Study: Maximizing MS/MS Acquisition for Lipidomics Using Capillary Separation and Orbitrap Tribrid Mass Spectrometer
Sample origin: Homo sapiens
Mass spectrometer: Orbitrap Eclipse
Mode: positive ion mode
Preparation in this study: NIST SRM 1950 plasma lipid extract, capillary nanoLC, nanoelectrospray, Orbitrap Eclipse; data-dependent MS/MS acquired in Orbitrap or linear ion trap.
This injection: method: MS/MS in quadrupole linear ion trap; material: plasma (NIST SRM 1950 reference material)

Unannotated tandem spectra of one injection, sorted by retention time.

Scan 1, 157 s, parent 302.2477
54.9840 11
56.9240 5
68.9801 3
80.9540 3
93.1001 2
94.9750 2
97.0410 2
99.0561 100
102.1050 5
107.0370 3
108.9371 3
123.1271 3
133.0520 2
141.0181 4
163.0000 2
202.0631 2
213.1280 17
267.0081 3
284.1930 2

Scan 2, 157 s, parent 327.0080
67.0031 4
71.0460 9
72.9990 7
87.9911 5
97.0801 5
98.8821 42
115.1320 5
122.9820 3
125.1290 3
141.8330 3
152.9471 5
154.1781 6
163.9760 3
175.0530 4
187.1051 3
202.2591 3
215.0161 5
221.1310 81
225.0271 21
226.9670 7
233.7400 4
234.0700 8
239.0401 100
239.7331 4
250.9120 5
251.7990 3
252.1130 3
287.1060 3

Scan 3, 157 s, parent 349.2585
56.9360 33
70.9951 5
83.0460 4
98.9661 9
101.0440 4
109.0800 8
119.0750 14
123.0710 5
135.1541 4
137.0380 5
138.9521 6
147.0150 100
149.0400 26
177.0900 5
189.2231 5
191.1050 5
196.9960 5
201.0590 7
205.1800 5
217.2100 5
228.9641 32
254.1860 5
285.2020 6
303.0470 5
307.0930 6
313.1860 6
314.3230 8
349.2540 68

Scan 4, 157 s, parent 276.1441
54.9651 10
57.0000 9
66.9651 6
86.0471 6
86.9820 8
88.9200 6
95.0220 9
99.0580 100
107.0921 9
110.9230 6
114.9051 5
130.1030 12
131.8760 6
143.9770 7
156.8991 11
157.8630 11
161.1350 13
184.8391 12
204.0081 19
205.2130 7
206.0250 5
228.9440 8
236.9240 6
240.8470 8
257.9480 7
258.2890 11
258.9290 13
259.2731 6

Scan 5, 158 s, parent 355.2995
57.0010 4
66.9681 4
72.9650 33
83.0640 2
86.1031 3
90.9710 94
92.8740 4
95.0520 7
99.0491 3
127.0730 2
160.9880 4
199.0460 3
239.0831 3
241.0510 2
268.8871 19
277.0851 2
284.9821 100
286.9790 4
302.9791 37
311.1951 2
337.2240 3

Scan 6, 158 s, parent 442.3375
54.8910 5
56.9041 14
58.9350 25
81.0310 7
86.9581 8
99.0441 100
100.0800 19
102.0510 5
116.0181 4
117.0400 8
141.9561 4
157.9581 6
161.0860 8
171.9440 4
199.2160 5
200.9681 10
218.8400 5
282.0860 7
306.8940 10
316.0331 5
325.7080 5
351.9980 8
352.3670 5
352.8340 11
353.1870 41
396.0670 6
398.2161 5
425.2540 9

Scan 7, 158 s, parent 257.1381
54.9230 26
56.9390 64
58.9810 13
69.0421 27
71.0611 39
81.0520 23
83.0280 26
84.9680 21
94.9910 37
99.0461 15
105.0310 22
107.9650 100
110.9781 17
112.9930 14
122.0070 32
123.0921 13
134.9460 13
136.0920 76
141.9440 19
153.0631 13
156.8760 17
173.2081 19
175.0591 23
183.0740 14
185.0351 18
211.0860 40
221.1070 17
239.1561 27

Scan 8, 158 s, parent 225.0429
54.9260 100
56.9910 3
68.9750 3
72.9591 17
80.9881 3
83.0500 51
95.0141 4
97.0530 2
109.0800 3
121.0731 3
123.0850 4
209.0900 7

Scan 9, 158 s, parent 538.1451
72.9661 4
149.0770 24
166.9031 23
167.9391 4
168.9881 7
223.0090 14
239.1780 8
280.9961 8
282.9590 26
299.0230 91
300.0341 53
300.3670 4
301.0410 100
344.8271 4
345.3150 4
345.9470 8
346.9170 20
358.9710 5
360.9220 7
415.0320 6
416.0200 12
417.0190 40
417.5020 8
504.3051 5
505.1730 33
519.9850 4
520.3410 5
521.2521 4

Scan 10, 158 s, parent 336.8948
58.8910 82
81.0590 21
82.8930 22
86.9540 100
95.1181 29
121.0220 36
143.0170 32
150.8230 25
161.0910 48
164.9210 21
175.1401 20
198.9690 20
200.9650 27
202.9820 20
210.1510 32
219.0590 39
224.9010 22
236.1281 22
242.2050 24
247.1971 21
248.9531 21
263.1050 21
265.9980 40
273.0771 63
281.0280 56
291.9931 46
309.0861 69
326.8390 20

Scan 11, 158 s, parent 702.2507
73.0500 19
81.0650 27
158.9791 18
166.8610 29
169.0111 19
199.1071 18
220.9320 29
222.1691 30
223.1190 35
225.0131 26
226.0980 36
226.9530 35
227.8941 41
229.0371 22
239.1521 100
239.8641 61
241.0330 41
285.0291 33
298.8900 49
300.8511 49
363.4371 31
371.0611 72
373.1360 25
399.0200 20
447.5370 19
500.9290 21
553.4710 18
665.9260 20

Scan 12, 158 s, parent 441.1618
99.0441 100
352.0790 43
423.3040 2

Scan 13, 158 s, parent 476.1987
91.0570 17
149.0110 24
149.9380 21
166.8570 21
169.0330 17
221.1080 37
221.8821 15
222.2320 23
223.0751 48
224.0420 27
224.9140 22
226.9421 48
228.1840 30
238.9340 33
240.0520 48
241.2731 25
242.1500 23
295.2500 19
296.3300 19
297.0360 20
297.3470 35
298.0620 53
299.0540 27
299.9160 19
301.0881 20
301.8820 34
371.2120 20
372.0560 100

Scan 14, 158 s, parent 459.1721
73.0460 37
73.9221 9
91.0360 19
148.9990 66
149.9750 40
166.9751 78
167.9661 39
221.1050 49
222.0031 53
224.9760 100
226.0570 70
227.8861 20
239.0260 74
240.0180 70
252.9390 8
281.9801 27
285.1400 7
294.9850 7
295.9160 13
298.9331 51
299.7780 18
300.2170 50
313.8391 8
354.8130 11
368.9310 8
370.0540 12
371.7580 10
375.1830 8

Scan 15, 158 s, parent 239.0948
45.9140 21
56.9850 25
58.8971 37
72.9620 90
73.9041 35
91.0630 68
92.0840 60
95.0890 22
102.9430 23
105.0590 26
107.0851 34
111.0220 25
123.0561 36
123.9910 35
128.0920 22
131.0721 24
145.0801 33
147.0941 24
155.8280 25
158.0820 28
163.0940 24
165.9070 22
169.1020 20
183.9681 39
208.0470 29
212.1500 22
221.9600 100
222.9720 20

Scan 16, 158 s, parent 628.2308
72.9660 34
149.0890 22
167.0770 44
168.1060 28
221.1201 33
222.1771 21
223.1061 100
224.9450 36
226.0351 32
226.8830 60
239.1491 20
240.0360 24
241.1740 46
295.1140 42
297.0881 37
298.0421 54
298.9410 34
300.9990 25
301.9011 40
315.2081 21
356.0760 21
358.8751 22
371.0561 43
372.0391 16
373.1660 39
394.1210 16
519.7350 23
628.2401 17

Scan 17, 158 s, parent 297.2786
54.9640 23
56.9421 30
68.9750 13
73.0450 20
74.9470 6
81.0671 17
83.0051 19
85.1020 7
91.0960 25
93.0320 9
95.0490 8
96.9870 13
99.0340 6
107.0961 5
109.0101 6
111.0410 15
121.1290 5
125.0490 5
133.0380 7
139.0210 10
224.9850 49
226.0700 20
227.0341 100
228.8390 9
229.2540 11
279.1190 9
281.0800 13
282.9750 10

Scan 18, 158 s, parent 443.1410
56.9671 6
70.9721 11
121.0520 5
139.1400 13
185.1261 24
203.0540 100
239.0561 2
240.0231 3
315.2430 2

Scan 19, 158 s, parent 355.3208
56.9810 4
67.0320 2
70.9910 3
72.9850 61
82.9790 4
91.0360 69
93.0980 3
99.0710 2
113.0980 2
198.9211 3
268.8710 12
269.2510 6
285.0320 100
336.9340 3
339.2610 2

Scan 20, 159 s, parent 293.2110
56.9340 9
58.9820 13
70.9820 3
81.0800 5
85.0930 5
95.0161 4
101.1090 100
102.1221 5
107.0961 4
111.0691 7
123.0860 17
125.1680 3
135.1150 4
139.0741 4
140.9901 3
143.1090 8
149.0430 23
150.9860 5
172.9460 3
193.0441 4
202.1901 3
205.2150 5
209.2420 7
237.0470 4
247.1241 8
249.0600 4
265.3130 5
275.0721 9

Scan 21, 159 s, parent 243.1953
54.9090 100
56.9891 58
80.9040 34
85.9520 14
95.0390 32
99.0981 48
102.0261 33
109.0510 14
112.9601 84
119.0661 15
121.0990 19
133.0741 14
137.0501 14
142.8120 15
159.0711 28
161.1601 25
164.9691 21
169.1380 14
171.1780 20
179.1150 15
182.9310 15
197.1351 33
199.2160 20
206.8300 15
207.9640 15
215.0670 17
217.1280 22
225.1270 46

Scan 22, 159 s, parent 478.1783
72.9190 14
148.9970 59
150.1310 11
166.9910 52
168.0241 15
169.0900 17
221.0630 56
222.0940 20
223.0530 54
225.0100 47
225.9610 28
227.0540 71
238.9070 80
239.9900 26
241.0800 68
283.1580 22
295.0640 29
296.0330 17
297.1511 60
298.6730 13
299.1130 30
300.0721 26
301.0440 78
314.0641 12
355.0301 19
356.9830 16
369.0980 21
371.1251 100

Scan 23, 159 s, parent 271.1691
54.9220 23
56.9670 33
67.0240 9
69.0360 8
70.9460 11
81.0151 16
82.9790 11
85.0420 13
88.0900 58
95.0310 18
99.0910 15
101.0090 12
109.0200 23
111.0671 12
123.1190 19
130.1350 40
135.0740 19
142.0630 100
155.0681 11
159.1140 8
187.0160 10
189.1710 13
197.1160 10
211.0080 13
214.9070 8
228.9680 19
243.0820 10
253.1300 14

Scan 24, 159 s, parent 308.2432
56.9141 43
59.0840 36
72.9950 13
81.0810 5
83.0181 6
87.9881 8
95.1301 6
99.0480 15
100.9810 100
102.0410 5
109.0940 7
120.9871 24
122.0141 21
127.0450 8
147.0810 6
149.9470 6
170.9930 5
191.0690 5
203.0650 6
205.0251 7
213.0410 6
229.9261 13
249.0550 18
262.0740 5
272.1470 5
273.0430 6
290.2940 7
291.0381 8

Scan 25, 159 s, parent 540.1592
73.0180 16
149.1130 32
149.9320 18
179.0431 19
224.9991 21
227.0050 16
281.1870 26
282.1750 17
299.1240 37
300.2500 48
301.0130 100
302.0341 54
302.9911 60
304.2190 19
314.2070 32
326.9940 31
363.2090 48
372.2990 17
412.3170 25
415.7910 27
416.9020 37
418.7970 22
469.3940 25
473.0510 32
475.8020 31
506.8820 22
507.3680 20
523.2390 33

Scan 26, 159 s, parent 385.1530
73.0331 10
74.0520 6
91.0850 11
99.1230 7
129.0100 6
149.0460 25
151.0131 17
161.8980 11
166.8810 19
168.1551 9
171.8891 7
221.1220 17
222.9910 32
225.0070 56
226.1070 23
227.0630 100
229.0050 14
239.0730 21
240.0161 10
241.1490 27
264.0041 6
283.1490 6
294.8721 6
297.1350 7
299.1550 10
301.0830 30
338.8730 6
369.1890 10

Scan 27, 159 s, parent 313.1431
54.9000 48
55.9720 12
56.9110 35
68.9830 15
71.0440 40
81.0411 33
82.0290 10
91.0080 100
92.0220 64
93.0270 31
94.9981 9
97.1050 30
100.8580 7
111.1031 17
121.0980 48
123.0260 7
133.1130 8
139.0990 91
149.0260 81
149.9471 24
150.9140 16
167.0141 8
185.1090 28
203.0170 70
225.0540 17
226.0170 42
227.0610 16
297.2550 10

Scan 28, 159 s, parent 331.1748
56.9480 7
68.9910 3
81.0050 3
91.0010 14
92.0791 7
93.0751 3
98.9830 100
100.9391 6
108.0331 43
109.1180 3
149.0611 7
150.0591 3
163.0870 4
174.9331 4
177.0870 6
203.1290 7
224.0631 6
224.9200 4
225.9991 3
228.9250 5
232.0370 3
237.7771 3
239.9681 4
241.0521 4
253.0841 4
270.8591 5
313.0670 7
313.7541 4

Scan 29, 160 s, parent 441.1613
58.9721 54
83.0730 7
95.1210 7
95.9740 8
99.0691 100
100.0041 44
102.0671 11
110.9830 8
115.1120 8
116.9601 40
128.0171 8
163.8220 6
174.8420 15
181.0690 6
193.0200 10
197.2060 12
201.9220 7
333.3830 7
335.3441 17
351.8200 7
352.2120 30
352.9360 21
353.3260 32
371.2740 11
389.1870 8
405.6910 9
424.1700 12
425.2791 21

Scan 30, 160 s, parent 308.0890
56.9630 11
58.9521 100
71.0460 4
83.0460 2
95.0730 3
97.0071 2
99.0560 2
113.0031 3
117.0630 5
123.0481 17
133.0661 4
138.9530 2
147.0471 2
161.0220 4
207.2590 2
234.9931 2
263.0331 2
273.1620 2
290.9691 2

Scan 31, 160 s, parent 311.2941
56.9631 13
59.0130 3
68.9960 8
71.0341 6
72.9741 21
81.0490 2
83.0250 5
90.9000 16
97.1141 2
101.0100 4
111.0870 3
135.0700 2
149.1410 3
221.1411 74
225.0291 41
227.0270 7
236.9970 3
239.1151 100
293.0150 6

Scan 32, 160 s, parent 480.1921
64.9460 17
73.0380 56
167.0831 28
168.9420 13
217.0420 13
223.0790 72
224.8171 31
226.9781 37
240.2300 32
241.0701 100
243.2911 19
245.1801 13
283.0310 29
287.0620 30
289.0350 17
297.1230 84
298.3140 16
298.8791 70
301.0510 44
303.0940 27
341.1470 21
358.8820 18
371.0840 38
373.0700 74
402.2701 19
417.2550 16
456.8700 15
462.2281 15

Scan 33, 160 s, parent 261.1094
55.0140 32
56.9260 86
81.0521 31
93.1240 32
94.9950 58
109.0561 60
113.0941 38
121.0040 86
123.0480 37
133.0060 48
134.9200 31
137.1631 56
146.9770 31
148.0170 30
149.0260 100
154.9780 64
158.9801 67
159.9261 42
163.2030 67
173.1310 49
177.0540 34
183.8500 39
200.9410 31
203.0610 37
205.1281 31
232.9471 29
243.2281 53
244.0960 54

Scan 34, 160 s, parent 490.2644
86.9331 29
91.0770 41
99.0611 100
153.0660 22
171.9571 16
172.9720 15
200.9440 24
217.8191 20
225.8570 15
259.2520 20
267.0110 16
267.8410 15
343.3151 39
348.9370 17
383.0981 21
400.7750 17
401.2270 18
402.3560 21
410.0620 18
419.8850 50
420.2720 16
446.9790 15
451.5060 17
453.9581 52
472.0430 24
472.4150 19
473.3160 25
490.2620 52

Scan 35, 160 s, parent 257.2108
55.0070 20
56.9151 41
80.9570 14
83.0380 12
89.0411 10
95.0521 18
105.1031 14
108.0480 100
109.0520 23
111.1020 16
118.9980 23
122.0890 27
123.0580 16
131.0191 12
135.0320 12
136.0811 43
141.1040 18
141.9940 29
142.9400 12
159.1410 12
161.0341 13
169.0720 11
183.1031 16
187.2081 10
199.0130 14
201.1021 16
211.1380 13
238.9700 10

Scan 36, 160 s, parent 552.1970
72.9890 13
149.0311 29
149.9720 9
151.0390 10
167.0310 22
168.9791 9
221.0370 65
222.0641 21
223.0670 54
225.0410 40
225.9010 15
226.9330 28
239.1460 100
240.1600 38
241.1160 66
285.1251 7
295.0470 12
295.3580 8
297.1410 38
298.9140 25
299.9570 15
301.0081 42
355.0490 9
357.0431 12
368.9191 6
369.2270 7
370.0280 15
371.1270 58

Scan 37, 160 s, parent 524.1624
97.0810 15
109.0270 17
156.1501 15
168.0881 30
184.2251 25
267.1470 21
268.9160 16
301.2310 12
324.9390 13
336.0381 14
340.0630 16
341.1360 16
342.0990 21
342.9820 14
350.1561 12
358.4320 12
358.9211 81
359.4160 15
385.2861 14
409.2680 23
419.1590 12
428.8681 100
429.3411 28
431.2050 12
433.9191 23
452.9720 20
489.2040 13
506.2451 47

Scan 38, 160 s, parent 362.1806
56.9460 41
97.1300 2
120.8560 2
149.0580 100
177.1120 2
203.0441 3
250.9880 7
260.9960 2
285.0701 2
327.3070 3
344.8200 2
346.1780 2

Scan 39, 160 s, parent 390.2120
55.0050 16
86.0490 17
87.0250 24
90.9400 30
101.1220 28
106.1250 14
111.0601 30
117.8750 13
128.9940 20
129.9480 35
131.0661 33
132.9060 23
141.8950 13
145.9681 29
147.0161 52
159.0441 19
177.1780 19
187.1850 32
224.9590 23
227.1510 31
287.1050 13
295.7060 26
299.9841 22
338.8500 14
355.0680 100
357.0910 62
362.2150 28
373.1570 61

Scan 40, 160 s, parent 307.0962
56.9821 44
59.0290 42
71.0990 8
72.9661 13
89.1250 12
91.0180 6
96.9690 6
99.9560 6
101.0561 100
121.0501 36
122.1320 16
133.1170 9
148.9920 10
151.0471 8
159.1180 19
184.7970 7
187.1491 9
212.7960 10
213.1760 10
213.7990 7
223.0100 8
246.0630 9
248.1250 9
249.0420 15
262.1240 6
272.9781 9
290.1340 11
290.8530 13

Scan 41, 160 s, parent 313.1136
54.9481 74
57.0271 3
79.0390 4
81.0780 36
91.0680 100
92.0390 67
99.0270 8
125.0210 2
149.0170 39
150.0110 37
153.0440 4
225.0941 80
225.9910 4

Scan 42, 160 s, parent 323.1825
56.9091 62
59.0701 44
60.0371 25
71.0550 24
81.0550 34
85.0930 21
95.0110 29
98.9690 100
111.1290 32
121.1020 44
123.0461 54
125.0270 27
131.1681 20
133.0930 30
135.0921 53
137.1600 53
151.0051 46
163.0621 20
164.0821 43
175.1570 21
180.9551 22
182.0370 37
205.1251 28
209.2141 29
213.2530 32
259.1741 32
277.1911 35
305.0450 98

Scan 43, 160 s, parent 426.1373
58.9091 6
100.1291 7
101.0541 37
111.0130 11
123.1641 8
164.0351 4
166.8500 5
210.1100 18
211.1071 8
212.9780 8
221.7741 10
228.9600 100
230.8570 12
255.0500 5
265.2160 5
267.8540 5
268.2401 9
270.9980 63
294.3470 5
311.7621 13
312.8210 5
326.3000 10
349.0200 26
349.3600 5
368.1131 5
381.8881 8
399.7870 6
403.9701 5

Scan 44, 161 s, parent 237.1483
56.9601 28
59.0290 54
81.0911 23
93.0990 17
95.0780 46
96.0100 20
97.0550 21
105.0510 17
107.0200 21
109.0951 18
111.0570 24
121.0841 35
125.1631 14
131.0440 17
133.1280 14
135.0950 29
142.0691 19
145.0621 15
158.9730 19
161.0791 27
162.9171 20
177.1771 24
179.0160 29
180.9550 19
190.9900 17
201.1820 16
218.9201 19
219.9350 100

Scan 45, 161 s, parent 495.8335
107.9021 17
120.9340 13
156.1480 13
162.9330 17
177.2050 22
229.1031 13
237.0780 15
310.8080 14
320.1820 14
320.7681 12
355.8780 16
356.2400 24
359.1041 26
371.9670 24
378.2110 15
378.7940 18
384.7370 15
391.0430 16
403.8280 24
404.9970 21
411.4110 14
447.2530 15
453.1650 24
461.0500 14
476.9590 13
478.1771 32
478.7551 100
485.0030 26

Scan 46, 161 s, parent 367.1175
56.8920 28
58.9160 100
69.0530 10
83.0650 12
85.1030 24
95.0140 14
97.0040 14
101.0960 12
103.0530 11
110.8810 16
122.9540 12
125.1340 10
145.0120 11
165.1600 13
175.1100 20
225.8870 26
226.2080 17
231.8261 10
243.9050 95
251.1490 21
262.1210 16
265.1380 11
293.2201 10
303.0251 21
305.1560 10
331.0630 19
348.9241 42
349.3480 17

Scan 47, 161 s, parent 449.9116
73.0470 26
74.9860 8
80.9350 10
91.0260 25
98.9781 100
132.9380 10
178.8620 23
207.0560 10
208.9160 69
210.8300 83
211.1381 10
212.9790 17
216.9900 11
251.0180 13
285.2241 11
319.0060 9
320.7231 37
322.8170 26
336.0001 16
338.1811 21
354.7681 45
355.3551 14
364.1590 15
378.0730 11
390.0181 11
403.3160 12
415.3280 15
432.3310 13

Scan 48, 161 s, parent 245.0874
54.9940 36
55.9520 27
57.0011 16
83.0830 32
84.0181 36
87.1040 17
95.0960 30
99.0370 37
107.0641 19
111.0380 18
115.0700 14
119.0670 15
121.0960 12
135.0390 14
140.1610 22
144.9750 74
158.8330 19
160.9920 66
162.9821 100
171.0780 17
179.0100 16
187.1480 14
203.8491 22
204.1920 33
216.9770 63
222.2330 49
226.8801 13
227.2830 16

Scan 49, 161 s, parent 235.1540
56.9431 100
95.0451 10
101.0330 9
107.0350 3
109.0090 5
119.0850 3
121.0931 5
122.9680 8
132.9840 3
155.0031 3
161.0650 4
174.0270 2
174.9940 3
179.1171 90
188.9800 3
193.1370 3
217.2060 4
218.0450 5
219.1580 2

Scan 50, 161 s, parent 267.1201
57.0020 100
67.0221 13
69.0500 21
71.0190 22
81.0571 26
83.1141 35
84.9761 16
93.0040 19
95.0440 35
97.0920 25
99.0440 42
120.9571 14
123.0750 48
133.1650 18
137.0690 17
149.0090 37
151.0641 27
155.0930 18
161.0091 22
163.0820 15
179.1580 14
183.1141 13
193.0420 21
207.1470 12
209.1121 17
212.9670 17
230.9500 14
249.1470 86

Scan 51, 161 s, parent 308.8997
56.9840 9
59.0081 100
81.0201 4
90.9530 4
99.0720 3
101.0051 3
109.0710 2
117.0801 12
118.9731 3
121.1560 3
123.0920 26
127.0370 3
136.9930 4
147.0390 3
179.1620 4
181.2280 2
213.1111 3
215.2121 4
230.8451 2
249.1800 4
290.9540 6
292.1521 3
